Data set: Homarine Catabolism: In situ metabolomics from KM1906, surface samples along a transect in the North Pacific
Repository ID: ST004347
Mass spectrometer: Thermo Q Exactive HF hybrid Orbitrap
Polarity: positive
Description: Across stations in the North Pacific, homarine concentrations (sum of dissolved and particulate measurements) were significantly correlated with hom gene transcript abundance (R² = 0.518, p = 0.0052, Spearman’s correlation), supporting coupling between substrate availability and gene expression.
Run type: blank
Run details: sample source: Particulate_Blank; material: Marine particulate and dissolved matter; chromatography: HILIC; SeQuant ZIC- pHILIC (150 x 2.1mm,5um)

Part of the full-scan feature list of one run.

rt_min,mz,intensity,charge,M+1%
20.18,339.265,2.5e4,-,-
20.20,216.093,3.6e4,-,-
20.20,290.269,3.3e4,-,-
20.20,242.000,3.0e4,-,-
20.20,285.975,2.7e4,-,-
20.20,201.044,2.6e4,-,-
20.20,386.969,2.5e4,-,-
20.20,159.975,2.4e4,-,-
20.21,233.981,8.6e4,-,-
20.21,267.977,4.9e4,-,-
20.21,219.990,2.9e4,-,-
20.23,118.123,4.3e4,-,-
20.23,105.034,3.7e4,-,-
20.23,228.232,2.8e4,-,-
20.23,286.986,2.6e4,-,-
20.23,353.982,2.6e4,-,-
20.23,212.165,2.5e4,-,-
20.24,416.979,6.0e4,-,-
20.24,517.892,3.3e4,-,-
20.24,241.155,3.2e4,-,-
20.24,87.056,2.8e4,-,-
20.26,136.062,4.5e4,-,-
20.27,215.089,6.7e4,-,-
20.27,502.916,4.7e4,-,-
20.27,123.067,3.7e4,-,-
20.27,150.977,3.0e4,-,-
20.27,498.917,3.0e4,-,-
20.29,60.058,6.8e4,-,-
20.29,183.036,3.7e4,-,-
20.29,84.019,3.0e4,-,-
20.29,105.045,2.8e4,-,-
20.29,103.956,2.7e4,-,-
20.29,128.107,2.7e4,-,-
20.30,501.914,6.9e4,-,-
20.30,216.095,6.4e4,-,-
20.30,174.993,3.8e4,-,-
20.30,183.994,3.8e4,-,-
20.30,251.985,3.6e4,-,-
20.30,305.962,3.3e4,-,-
20.30,97.065,2.9e4,-,-
20.32,229.016,2.8e4,-,-
20.33,161.096,4.6e4,-,-
20.33,103.552,4.2e4,-,-
20.33,213.972,4.0e4,-,-
20.33,424.264,3.8e4,-,-
20.33,354.978,3.8e4,-,-
20.33,253.953,3.2e4,-,-
20.33,98.990,2.8e4,-,-
20.35,226.034,3.6e4,-,-
20.35,240.986,2.8e4,-,-
20.36,177.026,5.7e4,-,-
20.36,107.086,3.6e4,-,-
20.36,120.056,3.2e4,-,-
20.38,134.964,3.3e4,-,-
20.38,102.536,3.3e4,-,-
20.38,229.199,3.2e4,-,-
20.38,167.107,2.9e4,-,-
20.39,201.002,3.8e4,-,-
20.39,87.092,3.8e4,-,-
20.39,648.887,3.7e4,-,-
20.39,157.134,2.9e4,-,-
20.39,97.001,2.8e4,-,-
20.41,262.050,2.9e4,-,-
20.42,135.102,3.9e4,-,-
20.42,185.128,3.6e4,-,-
20.42,136.000,3.5e4,-,-
20.42,230.140,3.0e4,-,-
20.42,278.995,2.7e4,-,-
20.42,297.050,2.4e4,-,-
20.44,161.041,4.7e4,-,-
20.44,171.102,3.0e4,-,-
20.44,98.991,2.9e4,-,-
20.46,83.018,8.9e4,-,-
20.46,343.154,4.6e4,-,-
20.46,102.128,4.3e4,-,-
20.46,144.139,3.6e4,-,-
20.46,105.034,3.6e4,-,-
20.46,213.973,3.1e4,-,-
20.46,339.265,3.0e4,-,-
20.46,302.998,2.8e4,-,-
20.47,133.967,3.4e4,-,-
20.50,289.000,3.3e4,-,-
20.50,260.009,3.1e4,-,-
20.50,128.019,2.5e4,-,-
20.50,239.965,2.5e4,-,-
20.52,71.030,4.3e4,-,-
20.52,88.051,3.6e4,-,-
20.52,104.050,3.0e4,-,-
20.53,121.966,4.3e4,-,-
20.53,169.122,2.6e4,-,-
20.55,191.957,4.1e4,-,-
20.55,96.056,3.5e4,-,-
20.55,605.894,2.6e4,-,-
20.55,142.123,2.6e4,-,-
20.56,225.038,3.1e4,-,-
20.56,424.264,2.9e4,-,-
20.56,123.549,2.5e4,-,-
20.58,88.113,6.0e4,-,-
20.58,398.968,5.2e4,-,-
20.58,242.996,3.7e4,-,-
20.58,87.056,2.7e4,-,-
20.59,98.995,1.1e5,-,-
20.59,174.993,3.5e4,-,-
20.59,84.019,3.1e4,-,-
20.61,214.972,4.5e4,-,-
20.61,85.052,3.6e4,-,-
20.62,216.095,5.8e4,-,-
20.62,190.050,4.1e4,-,-
20.62,642.888,3.1e4,-,-
20.62,497.920,2.9e4,-,-
20.62,123.067,2.9e4,-,-
20.62,98.097,2.5e4,-,-
20.64,456.959,3.1e4,-,-
20.64,127.017,2.9e4,-,-
20.64,241.999,2.5e4,-,-
20.65,232.984,8.1e4,-,-
20.65,503.913,4.7e4,-,-
20.67,185.127,3.6e4,-,-
20.67,202.005,3.5e4,-,-
20.67,225.984,2.9e4,-,-
20.68,100.113,8.7e4,-,-
20.68,239.964,4.5e4,-,-
20.68,74.531,3.4e4,-,-
20.68,243.032,2.7e4,-,-
20.68,140.017,2.6e4,-,-
20.70,126.067,3.8e4,-,-
20.70,104.108,2.8e4,-,-
20.70,202.040,2.8e4,-,-
20.71,69.045,6.7e4,-,-
20.71,118.986,3.9e4,-,-
20.71,278.995,3.7e4,-,-
20.71,137.057,3.6e4,-,-
20.71,649.885,3.6e4,-,-
20.71,353.982,3.2e4,-,-
20.71,226.034,3.0e4,-,-
20.73,125.071,1.0e5,-,-
20.73,95.061,9.3e4,-,-
20.73,85.052,6.8e4,-,-
20.73,96.056,6.3e4,-,-
20.73,120.056,5.9e4,-,-
20.73,236.074,5.1e4,-,-
20.73,243.017,4.9e4,-,-
20.74,60.058,7.5e4,-,-
20.74,84.056,5.2e4,-,-
20.74,175.990,4.0e4,-,-
20.74,126.021,3.3e4,-,-
20.74,159.975,3.2e4,-,-
20.76,226.053,7.0e4,-,-
20.76,227.513,3.7e4,-,-
20.76,331.011,2.9e4,-,-
20.77,96.045,6.7e4,-,-
20.77,142.048,5.0e4,-,-
20.77,127.073,4.6e4,-,-
20.77,116.071,4.3e4,-,-
20.79,97.051,3.5e4,-,-
20.79,70.041,3.0e4,-,-
20.80,217.089,8.2e4,-,-
20.80,336.123,5.7e4,-,-
20.80,112.051,5.6e4,-,-
20.80,201.021,4.7e4,-,-
20.80,113.071,4.5e4,-,-
20.80,343.296,4.2e4,-,-
20.80,128.020,3.5e4,-,-
20.80,103.552,2.9e4,-,-
20.80,170.118,2.7e4,-,-
20.80,167.013,2.7e4,-,-
20.82,61.049,6.7e4,-,-
20.82,80.050,6.5e4,-,-
20.82,219.048,5.8e4,-,-
20.82,499.952,5.6e4,-,-
20.82,197.995,3.8e4,-,-
20.82,343.154,3.6e4,-,-
20.82,213.077,3.4e4,-,-
20.82,171.138,3.3e4,-,-
20.82,234.185,3.2e4,-,-
20.82,73.066,3.2e4,-,-
20.82,85.077,2.9e4,-,-
20.83,262.050,3.7e4,-,-
20.83,213.972,3.1e4,-,-
20.85,359.139,5.3e4,-,-
20.85,254.999,4.0e4,-,-
20.85,301.952,3.7e4,-,-
20.85,217.982,3.1e4,-,-
20.85,161.041,2.9e4,-,-
20.86,135.102,3.2e4,-,-
20.86,167.062,2.7e4,-,-
20.88,239.964,4.2e4,-,-
20.88,208.967,4.1e4,-,-
20.88,475.935,3.2e4,-,-
20.88,206.934,3.2e4,-,-
20.88,85.015,2.7e4,-,-
20.88,123.550,2.5e4,-,-
20.89,216.095,7.5e4,-,-
20.89,77.039,6.9e4,-,-
20.89,233.112,6.9e4,-,-
20.89,154.948,5.5e4,-,-
20.89,334.090,4.8e4,-,-
20.89,105.045,4.0e4,-,-
20.89,133.967,3.4e4,-,-
20.89,219.990,3.1e4,-,-
